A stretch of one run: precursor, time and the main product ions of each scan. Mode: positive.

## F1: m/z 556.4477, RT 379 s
```text
- 556.4398 : 1000
- 554.3613 : 126
- 554.3282 : 103
- 544.2755 : 92
- 540.4132 : 233
- 539.4136 : 706
- 539.2453 : 99
- 425.3123 : 92
- 385.2451 : 99
- 309.2241 : 118
- 309.1967 : 92
- 289.2381 : 237
- 275.1409 : 92
- 231.1943 : 363
- 227.2003 : 164
- 177.1191 : 95
- 173.1529 : 866
- 131.1089 : 92
- 128.0626 : 107
- 117.0903 : 118
- 115.1098 : 176
- 111.1126 : 141
```

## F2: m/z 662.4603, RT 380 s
```text
- 662.4509 : 1000
- 659.5021 : 64
- 658.5010 : 67
- 646.7767 : 62
- 620.4054 : 240
- 619.4034 : 281
- 606.4302 : 60
- 563.3742 : 100
- 483.3743 : 91
- 408.3396 : 62
- 365.1357 : 62
- 349.1770 : 131
- 339.1577 : 83
- 337.1040 : 131
- 313.2798 : 62
- 233.1706 : 62
- 227.1264 : 74
- 221.1397 : 117
- 216.1739 : 57
- 155.0997 : 67
- 146.0977 : 117
- 133.0845 : 86
```

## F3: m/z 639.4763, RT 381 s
```text
- 636.7291 : 63
- 577.6634 : 68
- 425.3138 : 79
- 365.1300 : 73
- 349.2641 : 68
- 338.1242 : 73
- 312.2209 : 168
- 287.1886 : 79
- 273.2069 : 165
- 272.7062 : 68
- 272.2008 : 68
- 233.1707 : 87
- 215.1641 : 375
- 199.1234 : 108
- 177.1129 : 94
- 175.1322 : 89
- 159.1384 : 113
- 158.1255 : 223
- 157.1210 : 1000
- 155.0973 : 63
- 133.0822 : 165
- 115.0732 : 102
```

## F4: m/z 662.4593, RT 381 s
```text
- 662.4517 : 1000
- 659.9287 : 98
- 659.4124 : 98
- 642.0378 : 130
- 619.4006 : 288
- 564.2808 : 114
- 483.3577 : 106
- 411.2617 : 93
- 366.1362 : 199
- 365.1332 : 333
- 349.1812 : 203
- 333.1560 : 134
- 327.8897 : 93
- 301.8419 : 93
- 291.7212 : 118
- 283.2300 : 102
- 276.1447 : 142
- 227.1295 : 146
- 218.0973 : 98
- 141.1067 : 150
- 121.0649 : 89
- 111.0829 : 110
```

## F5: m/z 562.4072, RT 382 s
```text
- 562.3989 : 1000
- 556.7869 : 65
- 541.3437 : 79
- 502.8051 : 59
- 445.2477 : 62
- 405.2879 : 76
- 397.2194 : 88
- 371.2391 : 91
- 365.1294 : 62
- 349.2400 : 100
- 342.1906 : 82
- 287.1851 : 65
- 273.1856 : 65
- 261.0949 : 73
- 255.1206 : 59
- 243.1479 : 59
- 230.8630 : 62
- 228.1282 : 62
- 213.1198 : 76
- 175.0981 : 73
- 135.1138 : 59
- 117.0904 : 59
```

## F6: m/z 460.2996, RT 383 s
```text
- 458.3643 : 77
- 444.3206 : 81
- 440.3774 : 91
- 427.3084 : 91
- 419.2138 : 74
- 387.2494 : 77
- 380.3356 : 74
- 370.1648 : 140
- 366.3305 : 77
- 364.3127 : 432
- 363.3102 : 1000
- 319.2917 : 77
- 315.1765 : 172
- 300.2546 : 70
- 263.2359 : 70
- 257.2462 : 88
- 247.1476 : 67
- 195.1203 : 109
- 175.1295 : 91
- 165.0928 : 70
- 133.0854 : 123
- 120.9663 : 70
```

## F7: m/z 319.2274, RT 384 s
```text
- 317.2060 : 390
- 303.1264 : 415
- 290.1708 : 232
- 283.2633 : 658
- 265.2485 : 1000
- 248.2395 : 232
- 247.2401 : 354
- 205.2012 : 280
- 203.1784 : 232
- 171.1036 : 232
- 169.0941 : 268
- 154.1378 : 232
- 135.1183 : 232
- 127.0745 : 317
- 121.1019 : 305
- 107.0408 : 293
- 105.0325 : 317
```

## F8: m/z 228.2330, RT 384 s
```text
- 228.2311 : 1000
- 212.1454 : 109
- 204.9677 : 65
- 191.1421 : 53
- 187.9507 : 77
- 186.9544 : 62
- 181.9484 : 71
- 177.1003 : 59
- 163.9410 : 89
- 161.9402 : 56
- 145.9282 : 112
- 133.1037 : 65
- 128.9505 : 68
- 128.0625 : 65
- 127.1126 : 77
- 127.0722 : 56
- 115.0788 : 59
- 109.1014 : 65
```

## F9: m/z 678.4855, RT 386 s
```text
- 678.4787 : 1000
- 662.4584 : 107
- 661.4491 : 228
- 523.6988 : 49
- 411.4066 : 47
- 379.1503 : 103
- 366.1326 : 80
- 365.1385 : 205
- 347.1904 : 70
- 337.1060 : 216
- 309.1898 : 66
- 292.2335 : 47
- 291.2299 : 66
- 291.1779 : 47
- 221.1347 : 66
- 219.1211 : 88
- 177.1098 : 74
- 175.0924 : 47
- 163.0772 : 51
- 147.1169 : 64
- 133.0840 : 86
- 111.0519 : 45
```

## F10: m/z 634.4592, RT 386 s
```text
- 634.4515 : 1000
- 618.4301 : 226
- 617.4235 : 339
- 493.2878 : 91
- 428.2751 : 85
- 349.1916 : 72
- 339.1542 : 103
- 338.1043 : 78
- 337.1034 : 310
- 335.2532 : 81
- 331.2478 : 72
- 323.2434 : 88
- 297.1771 : 81
- 291.2343 : 107
- 285.1603 : 88
- 282.1567 : 78
- 271.0374 : 113
- 247.2103 : 103
- 222.1826 : 81
- 199.1239 : 69
- 163.1165 : 69
- 115.0769 : 72
```

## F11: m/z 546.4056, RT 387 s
```text
- 546.3990 : 1000
- 531.3795 : 160
- 530.3737 : 364
- 529.3690 : 957
- 423.2970 : 66
- 403.2262 : 163
- 336.2602 : 75
- 335.2568 : 106
- 325.2629 : 75
- 297.1633 : 86
- 292.2321 : 115
- 291.2322 : 89
- 267.1465 : 66
- 255.1599 : 75
- 211.1333 : 146
- 191.1004 : 112
- 177.1104 : 75
- 173.0886 : 72
- 146.0880 : 69
- 133.0841 : 252
- 128.0581 : 63
- 121.0637 : 109
```

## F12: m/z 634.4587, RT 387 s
```text
- 634.4528 : 1000
- 618.4272 : 177
- 617.4244 : 272
- 573.3959 : 105
- 491.2838 : 84
- 482.2970 : 74
- 329.1686 : 68
- 317.7057 : 71
- 294.6792 : 68
- 291.2253 : 155
- 279.1610 : 71
- 258.2498 : 65
- 222.1411 : 65
- 221.1376 : 74
- 177.1114 : 65
- 169.1950 : 71
- 156.0245 : 68
- 155.1293 : 62
- 149.0999 : 65
- 147.1207 : 65
- 133.0871 : 84
- 91.0564 : 77
```

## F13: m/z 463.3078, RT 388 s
```text
- 446.3039 : 714
- 443.3284 : 572
- 435.1446 : 679
- 429.2835 : 750
- 385.0265 : 750
- 363.3098 : 500
- 356.9431 : 679
- 340.2182 : 1000
- 265.1906 : 679
- 260.1992 : 750
- 239.2356 : 857
- 207.1753 : 857
- 206.9280 : 714
- 195.1182 : 714
- 179.1383 : 714
- 155.0996 : 893
- 146.9784 : 750
- 130.9700 : 679
- 109.0662 : 857
- 104.0690 : 714
```

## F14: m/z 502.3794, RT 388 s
```text
- 499.3733 : 64
- 486.3493 : 319
- 485.3467 : 1000
- 425.3655 : 86
- 424.3631 : 227
- 408.3359 : 182
- 407.3359 : 695
- 360.2101 : 122
- 359.2052 : 609
- 335.2594 : 70
- 315.1816 : 70
- 301.2704 : 55
- 291.2298 : 113
- 271.1513 : 51
- 239.1478 : 87
- 209.1129 : 64
- 177.1116 : 55
- 165.0917 : 77
- 147.0789 : 67
- 133.0836 : 202
- 131.0821 : 61
- 121.0619 : 46
```

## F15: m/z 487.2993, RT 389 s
```text
- 485.2805 : 172
- 408.3393 : 221
- 407.3351 : 1000
- 390.3345 : 90
- 360.2107 : 112
- 359.2076 : 183
- 337.2723 : 120
- 329.2098 : 135
- 301.2958 : 109
- 301.1957 : 86
- 271.1386 : 86
- 239.1466 : 273
- 210.1175 : 94
- 177.1092 : 165
- 173.1330 : 90
- 167.0733 : 101
- 165.0982 : 97
- 163.1087 : 94
- 161.1241 : 86
- 159.1140 : 82
- 133.0878 : 288
- 121.0647 : 86
```

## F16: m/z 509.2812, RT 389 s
```text
- 507.3253 : 591
- 493.1990 : 48
- 491.0775 : 41
- 431.3235 : 78
- 430.3177 : 318
- 429.3168 : 1000
- 422.2273 : 41
- 409.3405 : 52
- 408.3329 : 52
- 407.3369 : 41
- 333.2534 : 41
- 271.0197 : 52
- 265.1710 : 41
- 247.8482 : 46
- 215.1794 : 52
- 187.1530 : 43
- 177.1136 : 39
- 163.1062 : 43
- 144.0763 : 46
- 142.0536 : 54
- 139.0803 : 50
- 119.0844 : 41
```

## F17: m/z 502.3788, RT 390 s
```text
- 502.3726 : 222
- 486.3564 : 158
- 485.3465 : 642
- 424.3593 : 405
- 408.3441 : 208
- 407.3330 : 1000
- 360.2103 : 97
- 359.2053 : 251
- 336.2949 : 90
- 315.1772 : 111
- 291.2280 : 165
- 271.1487 : 136
- 257.2477 : 108
- 251.1648 : 93
- 240.1561 : 118
- 221.1399 : 86
- 199.1267 : 93
- 177.1113 : 308
- 141.1160 : 82
- 135.1000 : 86
- 133.0857 : 280
- 131.0797 : 82
```

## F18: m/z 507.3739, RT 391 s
```text
- 507.3699 : 1000
- 505.8627 : 163
- 501.8369 : 305
- 501.3310 : 184
- 499.8531 : 125
- 499.3537 : 234
- 498.8555 : 335
- 473.3669 : 134
- 465.2524 : 117
- 430.3179 : 163
- 429.3168 : 929
- 424.3649 : 352
- 415.2470 : 180
- 407.3324 : 155
- 336.2734 : 109
- 243.1512 : 100
- 221.1357 : 96
- 193.0855 : 142
- 181.9542 : 109
- 177.1108 : 134
- 141.1185 : 100
- 111.0416 : 96
```

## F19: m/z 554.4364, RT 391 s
```text
- 551.3653 : 107
- 497.1421 : 94
- 476.3537 : 111
- 474.3485 : 333
- 473.3444 : 1000
- 469.3827 : 94
- 467.2014 : 98
- 371.2259 : 124
- 336.7366 : 124
- 320.1882 : 94
- 317.7063 : 124
- 231.1910 : 141
- 221.1440 : 98
- 213.1665 : 98
- 205.1419 : 90
- 173.1532 : 205
- 144.0743 : 98
- 137.1320 : 111
- 133.0831 : 98
- 127.1196 : 103
- 125.0924 : 103
- 102.0629 : 107
```

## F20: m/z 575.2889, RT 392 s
```text
- 575.2832 : 1000
- 573.3909 : 35
- 496.3318 : 37
- 472.3352 : 37
- 456.3239 : 40
- 455.3317 : 104
- 427.3113 : 33
- 363.2451 : 39
- 340.1819 : 27
- 280.1168 : 41
- 265.0964 : 38
- 240.1039 : 30
- 233.1130 : 30
- 214.1050 : 26
- 195.0593 : 41
- 189.1222 : 25
- 163.0741 : 37
- 149.0565 : 33
- 143.0998 : 25
- 142.9349 : 58
- 124.0826 : 26
- 115.0812 : 29
```

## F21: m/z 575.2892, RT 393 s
```text
- 575.2825 : 1000
- 573.3872 : 31
- 496.4234 : 47
- 494.3112 : 39
- 472.3358 : 31
- 455.3282 : 68
- 364.2427 : 33
- 337.0949 : 51
- 309.1879 : 35
- 285.2074 : 30
- 283.2655 : 31
- 276.1577 : 31
- 274.1855 : 35
- 244.1160 : 55
- 207.1341 : 30
- 195.0556 : 50
- 193.0826 : 74
- 163.0729 : 80
- 151.0334 : 30
- 149.0556 : 43
- 142.9345 : 59
- 105.0367 : 72
```

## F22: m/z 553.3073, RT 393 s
```text
- 551.3498 : 163
- 550.4062 : 61
- 475.3491 : 69
- 474.3462 : 241
- 473.3452 : 1000
- 473.0204 : 69
- 452.3613 : 61
- 401.2753 : 64
- 341.9368 : 58
- 325.9124 : 72
- 314.2425 : 61
- 312.1104 : 61
- 254.1416 : 72
- 227.2052 : 58
- 227.1683 : 61
- 211.1363 : 58
- 167.0658 : 66
- 151.1144 : 66
- 135.0827 : 102
- 128.8875 : 58
- 113.1337 : 58
- 111.0393 : 61
```

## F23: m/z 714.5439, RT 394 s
```text
- 714.5342 : 1000
- 712.5045 : 81
- 712.4249 : 75
- 697.5090 : 100
- 677.4349 : 81
- 547.3455 : 72
- 353.2207 : 103
- 331.2433 : 111
- 283.2593 : 92
- 274.2102 : 125
- 273.2010 : 156
- 269.2383 : 72
- 233.1755 : 136
- 229.0869 : 75
- 215.1647 : 108
- 199.1237 : 86
- 174.1194 : 89
- 171.1089 : 103
- 157.1192 : 281
- 145.1201 : 119
- 139.0499 : 92
- 117.0895 : 117
```

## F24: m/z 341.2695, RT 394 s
```text
- 253.1377 : 161
- 183.0685 : 161
- 164.0801 : 266
- 163.0757 : 1000
- 150.0579 : 169
- 123.0702 : 153
- 105.0299 : 766
```

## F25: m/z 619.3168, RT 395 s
```text
- 619.3090 : 1000
- 617.2869 : 33
- 616.4811 : 44
- 615.4830 : 39
- 575.3091 : 25
- 540.4463 : 48
- 539.4146 : 68
- 516.3628 : 29
- 515.3626 : 30
- 500.3606 : 51
- 499.3573 : 102
- 321.2399 : 26
- 319.2233 : 53
- 287.0029 : 24
- 247.1320 : 25
- 239.0871 : 29
- 221.1375 : 30
- 221.0722 : 28
- 200.1266 : 23
- 142.9382 : 54
- 133.0870 : 35
- 124.0789 : 24
```

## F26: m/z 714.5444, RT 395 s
```text
- 714.5347 : 1000
- 712.4197 : 48
- 698.5157 : 59
- 697.5120 : 144
- 547.3284 : 43
- 495.3916 : 63
- 397.2401 : 84
- 353.2126 : 63
- 331.2413 : 57
- 327.2019 : 76
- 283.2562 : 82
- 273.2028 : 77
- 254.1414 : 74
- 245.1856 : 53
- 231.1619 : 57
- 221.1360 : 87
- 215.1619 : 201
- 199.1181 : 50
- 158.1246 : 48
- 157.1212 : 249
- 133.0863 : 59
- 117.0895 : 57
```

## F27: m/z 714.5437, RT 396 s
```text
- 714.5348 : 1000
- 698.5201 : 48
- 697.5103 : 140
- 547.3289 : 31
- 465.3365 : 33
- 331.2463 : 57
- 301.2658 : 42
- 291.2202 : 29
- 274.1989 : 35
- 273.2025 : 52
- 257.2473 : 93
- 233.1742 : 43
- 221.1391 : 28
- 215.1619 : 235
- 177.1119 : 38
- 175.1316 : 37
- 158.1246 : 40
- 157.1209 : 319
- 133.0864 : 30
- 117.0894 : 42
- 115.0734 : 44
- 99.0799 : 36
```

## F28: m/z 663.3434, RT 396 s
```text
- 663.3353 : 1000
- 661.4453 : 35
- 660.5077 : 37
- 659.5125 : 40
- 561.3889 : 50
- 544.3889 : 143
- 543.3876 : 239
- 365.1339 : 56
- 365.0985 : 35
- 363.2468 : 55
- 355.2245 : 46
- 353.1722 : 41
- 287.1456 : 65
- 283.2597 : 35
- 283.1145 : 48
- 243.1172 : 59
- 239.0809 : 44
- 207.1138 : 34
- 177.1150 : 40
- 142.9334 : 45
- 133.0829 : 57
- 102.0707 : 37
```

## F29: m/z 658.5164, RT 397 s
```text
- 658.5065 : 1000
- 650.0512 : 50
- 643.4894 : 64
- 642.4859 : 138
- 641.4798 : 128
- 563.4133 : 62
- 562.4000 : 104
- 561.4002 : 220
- 543.3878 : 126
- 451.3424 : 46
- 365.1344 : 46
- 285.1802 : 48
- 283.2603 : 120
- 270.1770 : 58
- 239.1586 : 48
- 229.1470 : 46
- 199.1209 : 46
- 177.1115 : 132
- 172.0724 : 50
- 155.1094 : 48
- 133.0830 : 94
- 91.0545 : 54
```

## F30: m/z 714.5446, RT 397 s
```text
- 710.3828 : 73
- 699.4953 : 99
- 698.5129 : 188
- 697.5070 : 301
- 677.4448 : 126
- 665.3881 : 97
- 365.1338 : 75
- 353.2038 : 73
- 331.2472 : 105
- 283.2673 : 134
- 274.2147 : 137
- 273.2009 : 215
- 265.1662 : 73
- 216.1618 : 137
- 215.1622 : 737
- 177.1091 : 91
- 175.1323 : 220
- 158.1253 : 86
- 157.1210 : 1000
- 117.0901 : 75
- 115.0752 : 210
- 99.0785 : 118
```

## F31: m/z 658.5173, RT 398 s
```text
- 658.5090 : 1000
- 654.4380 : 85
- 642.4880 : 75
- 641.4784 : 273
- 610.3030 : 67
- 563.4109 : 95
- 562.3997 : 98
- 561.3987 : 134
- 459.2750 : 80
- 439.2930 : 75
- 365.1381 : 90
- 283.2637 : 119
- 281.2287 : 67
- 265.1609 : 72
- 239.1431 : 88
- 233.0744 : 93
- 221.1383 : 126
- 199.1292 : 67
- 133.0845 : 204
- 124.0795 : 64
- 111.0727 : 101
- 102.0666 : 64
```

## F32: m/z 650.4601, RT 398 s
```text
- 650.4527 : 1000
- 647.5055 : 204
- 460.2558 : 117
- 399.1985 : 109
- 397.1474 : 126
- 350.1726 : 100
- 337.1012 : 156
- 303.0998 : 104
- 285.9427 : 100
- 284.2628 : 130
- 283.2603 : 226
- 282.1597 : 104
- 265.1709 : 100
- 259.8271 : 117
- 257.8056 : 104
- 250.1602 : 100
- 227.0540 : 100
- 189.0958 : 109
- 177.1078 : 174
- 146.0950 : 100
- 133.0847 : 109
- 127.9860 : 113
```

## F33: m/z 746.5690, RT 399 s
```text
- 746.5618 : 912
- 741.6346 : 91
- 730.5385 : 104
- 729.5381 : 140
- 651.4479 : 78
- 650.4559 : 377
- 649.4505 : 1000
- 631.4254 : 99
- 495.9052 : 70
- 415.2408 : 94
- 404.9955 : 83
- 403.4286 : 94
- 311.2538 : 75
- 305.8755 : 73
- 302.1698 : 73
- 283.2610 : 127
- 243.1570 : 68
- 199.1238 : 101
- 189.0470 : 94
- 177.1125 : 99
- 124.0891 : 78
- 97.1011 : 68
```

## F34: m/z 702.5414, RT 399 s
```text
- 702.5347 : 1000
- 686.5137 : 115
- 685.5118 : 156
- 606.4240 : 128
- 605.6221 : 48
- 605.4239 : 460
- 567.0322 : 55
- 503.2933 : 81
- 443.1648 : 53
- 441.2625 : 51
- 413.2053 : 88
- 355.2810 : 51
- 347.2141 : 64
- 305.1604 : 53
- 283.2650 : 93
- 277.0918 : 77
- 223.9642 : 46
- 221.1323 : 51
- 192.9553 : 46
- 168.0900 : 48
- 151.0704 : 57
- 133.0853 : 46
```

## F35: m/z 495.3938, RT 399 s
```text
- 486.3256 : 96
- 484.3527 : 94
- 451.3600 : 237
- 407.3284 : 144
- 328.1991 : 144
- 327.2000 : 532
- 311.3031 : 89
- 301.2744 : 270
- 298.1639 : 85
- 283.1739 : 107
- 257.2464 : 486
- 243.1526 : 96
- 221.1359 : 159
- 213.2209 : 218
- 210.1091 : 91
- 195.1192 : 85
- 177.1112 : 484
- 169.1940 : 174
- 134.0877 : 118
- 133.0851 : 1000
- 125.1301 : 85
- 117.0906 : 133
```

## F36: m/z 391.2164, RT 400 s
```text
- 389.3653 : 79
- 389.2774 : 71
- 389.1182 : 75
- 377.3276 : 316
- 313.2596 : 63
- 312.2559 : 344
- 311.2530 : 1000
- 310.3111 : 87
- 288.0010 : 79
- 242.0083 : 115
- 235.1664 : 75
- 209.0995 : 75
- 207.0454 : 75
- 195.1251 : 55
- 179.1783 : 99
- 177.1111 : 75
- 150.0264 : 75
- 147.0991 : 130
- 133.0901 : 87
- 131.1089 : 79
- 125.0945 : 107
```

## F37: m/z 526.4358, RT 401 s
```text
- 511.4055 : 191
- 510.4099 : 594
- 509.4027 : 1000
- 443.3283 : 104
- 433.3261 : 92
- 428.2464 : 92
- 411.2494 : 104
- 328.1996 : 139
- 327.1978 : 558
- 289.2373 : 120
- 266.1727 : 92
- 243.1492 : 92
- 231.1937 : 279
- 222.1444 : 96
- 210.1149 : 124
- 183.2097 : 163
- 178.1165 : 88
- 173.1550 : 303
- 133.0867 : 235
- 115.1112 : 100
- 97.1012 : 104
- 95.0880 : 108
```

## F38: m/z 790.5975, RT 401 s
```text
- 790.5897 : 1000
- 781.4753 : 36
- 775.5648 : 39
- 774.5739 : 105
- 773.5640 : 110
- 757.4800 : 29
- 590.9608 : 37
- 533.3339 : 31
- 416.3371 : 29
- 407.3278 : 33
- 364.2865 : 29
- 353.2198 : 43
- 311.2484 : 44
- 283.2616 : 52
- 222.0168 : 36
- 217.1557 : 40
- 215.1010 : 29
- 206.1567 : 39
- 197.0589 : 29
- 177.1132 : 40
- 164.9908 : 28
- 127.1419 : 29
```

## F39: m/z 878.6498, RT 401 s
```text
- 878.6402 : 1000
- 862.6151 : 83
- 861.5953 : 87
- 834.1735 : 80
- 642.3095 : 70
- 635.3248 : 67
- 535.8852 : 73
- 488.1570 : 67
- 486.2086 : 70
- 441.2711 : 77
- 400.3127 : 103
- 399.3143 : 63
- 329.2121 : 77
- 315.2898 : 63
- 290.0730 : 73
- 283.2614 : 63
- 271.2620 : 73
- 271.1488 : 63
- 196.0888 : 67
- 177.1138 : 70
- 175.0928 : 63
- 117.0904 : 63
```

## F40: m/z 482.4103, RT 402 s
```text
- 466.3805 : 242
- 465.3765 : 1000
- 450.8068 : 84
- 385.2071 : 87
- 384.2435 : 87
- 369.0949 : 87
- 356.7030 : 74
- 349.2512 : 94
- 315.2867 : 91
- 285.1873 : 77
- 283.1729 : 668
- 271.2582 : 178
- 265.1552 : 70
- 239.1958 : 77
- 225.1591 : 91
- 221.1354 : 114
- 195.1188 : 124
- 183.2131 : 168
- 177.1109 : 221
- 175.1294 : 70
- 133.0861 : 181
- 117.0937 : 168
```

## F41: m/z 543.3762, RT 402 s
```text
- 543.3729 : 1000
- 541.3992 : 86
- 541.3524 : 168
- 541.3093 : 98
- 524.3732 : 102
- 523.3806 : 102
- 501.3173 : 90
- 425.2933 : 98
- 354.2046 : 131
- 331.1847 : 86
- 284.2781 : 115
- 283.2618 : 111
- 277.1333 : 86
- 235.1725 : 111
- 223.1766 : 119
- 187.0961 : 90
- 182.1086 : 98
- 177.1085 : 94
- 168.1082 : 94
- 157.1043 : 86
- 151.0712 : 98
- 145.1189 : 90
```

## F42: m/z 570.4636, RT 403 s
```text
- 570.4555 : 1000
- 555.4387 : 66
- 554.4317 : 167
- 553.4310 : 587
- 371.2261 : 353
- 359.3117 : 68
- 327.2007 : 101
- 315.2874 : 87
- 283.1729 : 66
- 272.2727 : 63
- 265.1656 : 74
- 246.1205 : 74
- 239.1465 : 63
- 222.1589 : 68
- 221.1395 : 112
- 199.1211 : 66
- 178.1121 : 63
- 177.1122 : 98
- 159.0815 : 63
- 141.1136 : 63
- 133.0824 : 150
- 121.0386 : 63
```

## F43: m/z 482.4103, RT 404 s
```text
- 482.4046 : 191
- 467.3818 : 81
- 466.3838 : 247
- 465.3770 : 691
- 423.3477 : 62
- 399.3240 : 97
- 384.7223 : 70
- 381.1973 : 70
- 315.2812 : 73
- 310.3039 : 75
- 285.1812 : 121
- 284.1750 : 70
- 283.1756 : 1000
- 278.1036 : 65
- 271.2637 : 113
- 265.1660 : 59
- 221.1417 : 97
- 207.0968 : 67
- 194.0311 : 62
- 177.1125 : 102
- 133.0868 : 134
- 117.0913 : 83
```

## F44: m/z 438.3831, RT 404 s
```text
- 438.3806 : 114
- 422.3515 : 198
- 421.3513 : 818
- 418.3107 : 68
- 377.3139 : 65
- 353.1818 : 68
- 351.1968 : 71
- 340.2035 : 68
- 334.1543 : 62
- 315.2933 : 99
- 299.2530 : 77
- 240.1543 : 145
- 239.1482 : 1000
- 237.1522 : 65
- 218.0735 : 62
- 204.0012 : 62
- 199.1182 : 74
- 177.1113 : 123
- 155.1045 : 74
- 133.0834 : 161
- 125.0544 : 62
- 113.1295 : 68
```

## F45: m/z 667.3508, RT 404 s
```text
- 665.4717 : 284
- 664.4647 : 1000
- 663.4658 : 394
- 651.3702 : 114
- 568.8420 : 110
- 558.8290 : 110
- 524.9733 : 119
- 492.9477 : 110
- 481.2627 : 119
- 366.1405 : 284
- 365.1937 : 174
- 365.1342 : 954
- 361.2002 : 102
- 342.1793 : 97
- 337.0900 : 131
- 325.1967 : 619
- 286.2120 : 114
- 286.0035 : 106
- 284.2622 : 144
- 283.2610 : 682
- 274.1820 : 97
- 102.0667 : 114
```

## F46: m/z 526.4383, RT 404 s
```text
- 523.3574 : 120
- 510.4039 : 196
- 509.4056 : 1000
- 507.3623 : 168
- 494.2993 : 107
- 328.2082 : 100
- 327.2000 : 708
- 315.2836 : 110
- 311.1976 : 79
- 283.1742 : 107
- 271.2598 : 103
- 265.1613 : 107
- 250.1071 : 93
- 239.1495 : 82
- 221.9129 : 82
- 177.1080 : 210
- 143.1056 : 82
- 135.1045 : 82
- 134.0884 : 141
- 133.1175 : 82
- 133.0853 : 282
- 133.0671 : 100
```

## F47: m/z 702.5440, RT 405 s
```text
- 702.5345 : 1000
- 697.4287 : 58
- 687.5083 : 57
- 686.5123 : 114
- 685.5105 : 193
- 640.4058 : 38
- 504.2963 : 46
- 503.2983 : 58
- 365.1323 : 41
- 363.1969 : 91
- 356.2297 : 36
- 337.1010 : 40
- 319.1959 : 33
- 315.2930 : 57
- 283.2649 : 59
- 271.2711 : 34
- 265.1608 : 39
- 221.1367 : 42
- 220.7978 : 35
- 177.1086 : 48
- 133.0863 : 72
- 117.0903 : 41
```

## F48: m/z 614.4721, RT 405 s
```text
- 599.4661 : 81
- 598.4614 : 363
- 597.4556 : 1000
- 553.4326 : 84
- 461.2763 : 81
- 415.2515 : 436
- 327.1959 : 157
- 315.2889 : 141
- 283.2614 : 91
- 271.2614 : 151
- 256.2377 : 84
- 243.1434 : 71
- 232.1333 : 91
- 231.1913 : 81
- 227.2377 : 81
- 223.1438 : 86
- 221.1382 : 198
- 188.0981 : 76
- 183.2125 : 117
- 178.1141 : 99
- 177.1121 : 99
- 133.0864 : 271
```

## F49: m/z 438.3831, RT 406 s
```text
- 435.2400 : 108
- 422.3522 : 245
- 421.3492 : 1000
- 376.2912 : 100
- 356.2869 : 477
- 355.2797 : 623
- 340.2145 : 87
- 333.3080 : 95
- 277.0045 : 87
- 240.1514 : 100
- 239.1467 : 730
- 222.1114 : 87
- 201.1630 : 87
- 199.1266 : 87
- 195.1219 : 100
- 183.2085 : 83
- 165.1286 : 87
- 155.0996 : 112
- 133.0838 : 295
- 127.1441 : 87
- 109.1015 : 95
- 89.0603 : 104
```

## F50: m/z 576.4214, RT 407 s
```text
- 576.4155 : 1000
- 574.3812 : 100
- 573.3848 : 145
- 540.3632 : 116
- 474.2619 : 108
- 430.2563 : 104
- 374.9118 : 116
- 365.1520 : 100
- 354.1951 : 104
- 283.2619 : 378
- 255.2254 : 166
- 245.1359 : 100
- 239.2374 : 95
- 197.1146 : 108
- 177.9906 : 95
- 146.0904 : 95
- 144.0764 : 95
- 138.0670 : 112
- 135.0883 : 100
- 133.0872 : 178
- 112.0872 : 104
- 95.0472 : 95
```

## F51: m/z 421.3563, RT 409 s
```text
- 421.3520 : 343
- 366.1409 : 135
- 365.1980 : 219
- 361.2260 : 360
- 352.6593 : 141
- 329.1588 : 214
- 273.0945 : 624
- 269.1372 : 433
- 260.1562 : 376
- 259.1522 : 646
- 239.1492 : 1000
- 217.0303 : 343
- 213.0761 : 376
- 195.1213 : 146
- 185.0811 : 303
- 157.0119 : 202
- 151.1011 : 141
- 139.0036 : 208
- 137.1273 : 185
- 129.0179 : 354
- 119.0846 : 141
- 111.0104 : 191
```

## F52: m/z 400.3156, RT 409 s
```text
- 400.3112 : 1000
- 397.2762 : 74
- 380.3366 : 83
- 361.2243 : 148
- 350.1734 : 63
- 315.2127 : 66
- 281.2393 : 77
- 273.0916 : 211
- 269.1849 : 63
- 260.1522 : 126
- 259.1528 : 663
- 235.1452 : 66
- 217.0337 : 423
- 213.0737 : 217
- 185.0792 : 862
- 157.0124 : 371
- 138.9983 : 106
- 129.0659 : 69
- 129.0172 : 248
- 112.0073 : 66
- 111.0056 : 74
- 109.1058 : 66
```

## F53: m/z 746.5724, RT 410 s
```text
- 746.5630 : 1000
- 742.4726 : 82
- 741.9644 : 117
- 741.4614 : 67
- 739.4844 : 58
- 738.9799 : 67
- 730.5400 : 141
- 730.4582 : 61
- 729.5354 : 171
- 417.2018 : 50
- 385.1791 : 50
- 359.3100 : 61
- 349.1856 : 91
- 346.1557 : 52
- 284.2667 : 139
- 283.2639 : 262
- 283.0694 : 58
- 266.1728 : 89
- 185.1324 : 54
- 178.1154 : 50
- 177.1132 : 82
- 133.0844 : 56
```

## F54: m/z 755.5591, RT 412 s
```text
- 755.5565 : 118
- 753.9642 : 122
- 753.4694 : 193
- 752.9528 : 108
- 752.4525 : 193
- 331.2474 : 118
- 311.3089 : 88
- 291.2159 : 176
- 284.2637 : 112
- 283.2618 : 443
- 273.2098 : 132
- 233.1735 : 172
- 216.1614 : 179
- 215.1648 : 750
- 175.1313 : 91
- 173.1150 : 142
- 159.1358 : 182
- 158.1275 : 193
- 157.1207 : 1000
- 133.0888 : 122
- 117.0900 : 105
- 115.0743 : 193
```

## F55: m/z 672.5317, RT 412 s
```text
- 672.5243 : 1000
- 664.0519 : 76
- 655.5041 : 128
- 561.0034 : 60
- 401.2080 : 68
- 371.2182 : 57
- 365.1335 : 57
- 363.2061 : 98
- 357.2554 : 57
- 347.2766 : 71
- 331.1943 : 74
- 289.2339 : 84
- 283.2642 : 123
- 266.1340 : 76
- 250.1923 : 57
- 234.1756 : 60
- 231.1936 : 117
- 215.1214 : 57
- 199.1241 : 155
- 173.1521 : 338
- 169.0686 : 63
- 117.0905 : 71
```

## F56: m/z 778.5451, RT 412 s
```text
- 778.5374 : 1000
- 776.9473 : 46
- 775.5928 : 52
- 775.4788 : 71
- 774.9647 : 81
- 774.5815 : 54
- 766.0849 : 52
- 737.4993 : 69
- 736.4919 : 117
- 735.4888 : 161
- 654.4092 : 50
- 621.4125 : 58
- 504.2912 : 46
- 440.2447 : 48
- 363.1758 : 48
- 321.1209 : 48
- 284.2706 : 69
- 283.2624 : 98
- 257.0662 : 46
- 162.9085 : 46
- 134.0829 : 48
- 123.1190 : 48
```

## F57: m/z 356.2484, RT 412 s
```text
- 350.3223 : 513
- 313.2910 : 975
- 297.2106 : 641
- 295.2806 : 487
- 277.2891 : 590
- 276.2880 : 590
- 263.2262 : 513
- 259.2588 : 615
- 245.1331 : 590
- 198.2271 : 513
- 197.2280 : 1000
- 163.0760 : 487
- 147.1064 : 539
- 133.0971 : 590
- 131.0863 : 615
- 123.1168 : 539
```

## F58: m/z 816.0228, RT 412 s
```text
- 816.0206 : 756
- 814.0420 : 470
- 813.5375 : 398
- 805.5258 : 102
- 760.7399 : 98
- 624.3408 : 162
- 550.2621 : 109
- 501.2353 : 98
- 481.2604 : 105
- 437.2071 : 180
- 393.2098 : 102
- 382.2060 : 162
- 327.1917 : 90
- 284.2622 : 365
- 283.2621 : 1000
- 255.2270 : 113
- 251.1556 : 105
- 177.1097 : 312
- 157.0870 : 94
- 149.1268 : 86
- 133.0870 : 267
- 107.0863 : 102
```

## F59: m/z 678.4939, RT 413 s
```text
- 678.4848 : 1000
- 676.4238 : 51
- 674.5212 : 58
- 670.9190 : 36
- 664.8510 : 43
- 563.4167 : 38
- 476.7378 : 35
- 447.3058 : 36
- 373.8811 : 36
- 367.1858 : 35
- 366.1372 : 51
- 365.1365 : 148
- 353.1771 : 101
- 337.1014 : 76
- 322.1940 : 38
- 283.2641 : 76
- 234.1857 : 36
- 231.1974 : 35
- 196.1445 : 40
- 170.9843 : 38
- 168.1030 : 35
- 133.0855 : 36
```

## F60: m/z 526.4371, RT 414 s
```text
- 526.4298 : 803
- 513.4052 : 40
- 511.4078 : 69
- 510.4045 : 386
- 509.4040 : 1000
- 507.4213 : 41
- 473.3452 : 36
- 465.3810 : 51
- 388.2523 : 39
- 328.2044 : 109
- 327.2007 : 569
- 315.2923 : 56
- 283.2570 : 36
- 271.2647 : 133
- 239.1461 : 44
- 221.1381 : 72
- 183.2088 : 41
- 178.1102 : 51
- 177.1119 : 113
- 146.1251 : 66
- 145.1205 : 70
- 133.0858 : 234
```

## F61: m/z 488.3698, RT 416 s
```text
- 486.2529 : 709
- 481.8743 : 613
- 435.2862 : 645
- 424.1669 : 613
- 381.2678 : 677
- 327.2780 : 677
- 311.1595 : 677
- 285.2144 : 645
- 283.2702 : 807
- 271.1621 : 645
- 255.2064 : 742
- 244.0013 : 613
- 233.0858 : 613
- 229.1889 : 742
- 227.1385 : 645
- 217.1559 : 645
- 212.0909 : 677
- 157.0969 : 645
- 153.0982 : 774
- 125.0968 : 1000
- 123.1168 : 645
- 119.0825 : 613
```

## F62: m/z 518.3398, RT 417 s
```text
- 497.3497 : 69
- 440.3950 : 78
- 439.3728 : 100
- 438.4272 : 65
- 438.3756 : 318
- 422.3549 : 174
- 421.3514 : 1000
- 421.0560 : 72
- 327.1949 : 65
- 282.9521 : 72
- 239.1449 : 115
- 233.1734 : 62
- 232.0910 : 62
- 218.1089 : 72
- 217.0941 : 72
- 204.1490 : 62
- 177.1161 : 72
- 177.0909 : 109
- 162.1226 : 62
- 133.0809 : 78
- 113.1336 : 78
- 102.9726 : 84
```

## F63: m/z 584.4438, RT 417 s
```text
- 584.4396 : 1000
- 574.8513 : 78
- 405.3195 : 86
- 387.9265 : 86
- 353.2526 : 104
- 324.0627 : 78
- 277.2124 : 78
- 237.1582 : 82
- 233.0793 : 82
- 231.1948 : 260
- 203.1218 : 74
- 186.0775 : 82
- 180.1588 : 86
- 175.0953 : 89
- 173.1526 : 409
- 173.0859 : 93
- 152.0542 : 97
- 133.0839 : 175
- 116.1199 : 89
- 115.1122 : 145
- 107.0841 : 108
- 95.0472 : 86
```

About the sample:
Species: Homo sapiens
Mass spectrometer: maXis
Material: skin swab
Study: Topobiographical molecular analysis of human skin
